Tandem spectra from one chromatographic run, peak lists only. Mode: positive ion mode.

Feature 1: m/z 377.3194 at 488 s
107.058/6; 107.088/7; 121.104/7; 123.121/7; 135.120/11; 138.092/5; 142.081/9; 143.091/5; 149.137/12; 157.104/100; 158.105/14; 159.121/80; 160.122/8; 171.132/8; 173.134/15; 185.133/7; 195.115/6; 197.134/9; 209.130/5; 236.154/6; 245.134/6; 251.175/8; 252.189/7; 253.193/5; 278.176/5; 291.206/5; 375.373/6; 377.317/57

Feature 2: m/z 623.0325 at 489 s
204.977/3; 269.938/4; 287.946/5; 289.945/7; 290.926/4; 291.940/4; 311.948/4; 329.959/4; 331.953/12; 333.950/4; 351.958/10; 353.956/4; 373.960/4; 393.971/24; 395.968/3; 413.974/13; 415.972/14; 455.988/19; 457.984/7; 475.993/21; 477.987/38; 478.990/5; 540.006/100; 541.009/11; 558.017/30; 559.018/4; 602.022/3; 623.032/79

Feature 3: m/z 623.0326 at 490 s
125.996/3; 204.975/3; 269.937/3; 274.935/3; 287.945/4; 289.943/7; 290.923/4; 291.940/4; 311.948/4; 329.961/3; 331.952/14; 351.959/8; 353.958/5; 373.964/4; 393.970/20; 395.969/4; 413.976/14; 415.971/14; 455.987/19; 457.982/4; 475.994/21; 477.989/32; 478.981/3; 540.006/100; 541.010/11; 558.017/31; 623.033/80

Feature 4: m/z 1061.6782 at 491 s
305.131/17; 333.203/15; 365.159/15; 477.242/13; 545.331/16; 547.317/16; 555.330/15; 587.360/16; 589.336/26; 603.350/27; 611.367/17; 617.363/19; 629.373/20; 643.377/16; 657.408/13; 731.470/17; 739.472/20; 741.440/17; 742.448/16; 749.453/17; 755.471/27; 795.477/14; 811.490/17; 813.474/30; 901.567/28; 973.594/28; 974.579/30; 1061.677/100

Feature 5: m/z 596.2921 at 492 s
138.002/1; 309.121/1; 441.219/2; 497.278/7; 498.282/3; 499.292/1; 592.671/1; 593.678/4; 594.620/1; 594.677/1; 596.292/100

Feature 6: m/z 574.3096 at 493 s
100.027/13; 116.021/100; 147.121/23; 203.110/20; 219.177/7; 221.181/8; 242.986/33; 259.169/34; 291.113/16; 299.049/17; 305.079/8; 347.178/42; 348.179/9; 361.138/33; 362.142/12; 364.270/17; 365.279/12; 368.141/22; 389.128/18; 403.240/9; 417.201/14; 431.143/13; 445.193/65; 446.199/17; 487.206/21; 543.268/51; 544.272/19; 571.435/16

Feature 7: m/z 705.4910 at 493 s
184.075/100; 207.098/18; 211.056/11; 223.132/15; 253.105/8; 263.127/18; 322.137/10; 335.146/11; 335.219/20; 391.242/11; 405.224/8; 423.236/26; 435.235/21; 435.268/9; 445.257/8; 463.266/47; 464.269/14; 475.269/13; 487.264/69; 488.268/18; 557.343/24; 559.357/10; 575.354/48; 576.359/18; 577.370/19; 617.398/30; 618.402/17; 705.488/11

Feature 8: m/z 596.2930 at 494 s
95.018/2; 127.094/2; 131.092/3; 137.997/2; 245.222/2; 249.237/3; 273.263/2; 280.183/2; 312.313/2; 330.327/2; 345.273/2; 346.286/3; 349.319/2; 367.324/2; 481.290/2; 497.276/9; 498.283/6; 537.302/3; 538.322/2; 576.611/3; 578.610/2; 592.674/10; 593.321/4; 593.678/34; 594.324/2; 594.629/5; 594.696/9; 596.292/100

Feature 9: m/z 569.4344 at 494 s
95.090/4; 128.067/4; 157.104/53; 158.108/7; 219.175/28; 220.182/6; 231.174/5; 235.111/4; 237.125/5; 251.141/15; 251.171/4; 252.148/6; 284.291/6; 306.195/5; 307.205/37; 308.209/4; 311.310/4; 312.329/5; 363.266/100; 364.271/27; 513.372/7; 514.379/4; 548.577/4; 566.576/5; 566.607/5; 566.651/6; 567.609/4; 569.434/60

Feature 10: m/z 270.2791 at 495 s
119.091/3; 148.088/3; 158.156/4; 182.187/4; 189.109/4; 196.209/3; 200.201/3; 228.140/3; 236.118/3; 238.251/4; 252.268/18; 253.270/9; 270.278/100

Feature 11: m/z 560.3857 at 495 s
197.042/2; 219.175/2; 253.104/3; 291.079/11; 347.140/37; 348.147/9; 385.198/3; 403.201/100; 404.207/21; 405.209/3; 459.266/40; 460.267/16; 515.326/12; 516.334/7

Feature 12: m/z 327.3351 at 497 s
102.099/3; 107.089/4; 108.087/3; 119.082/3; 122.107/4; 125.002/7; 135.120/5; 157.101/3; 178.159/6; 184.073/10; 187.170/3; 202.076/3; 205.126/3; 206.193/6; 226.216/4; 282.310/4; 284.330/47; 285.335/8; 310.307/3; 327.335/100

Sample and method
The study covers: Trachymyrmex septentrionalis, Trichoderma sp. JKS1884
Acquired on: maXis
Study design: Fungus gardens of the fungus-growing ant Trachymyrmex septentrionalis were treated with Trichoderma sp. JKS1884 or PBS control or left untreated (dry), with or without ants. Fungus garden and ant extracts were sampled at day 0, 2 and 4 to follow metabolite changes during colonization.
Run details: extract: dichloromethane:methanol 2:1; time: day 2; material: ants; treatment: Trichoderma sp. JKS1884
Project: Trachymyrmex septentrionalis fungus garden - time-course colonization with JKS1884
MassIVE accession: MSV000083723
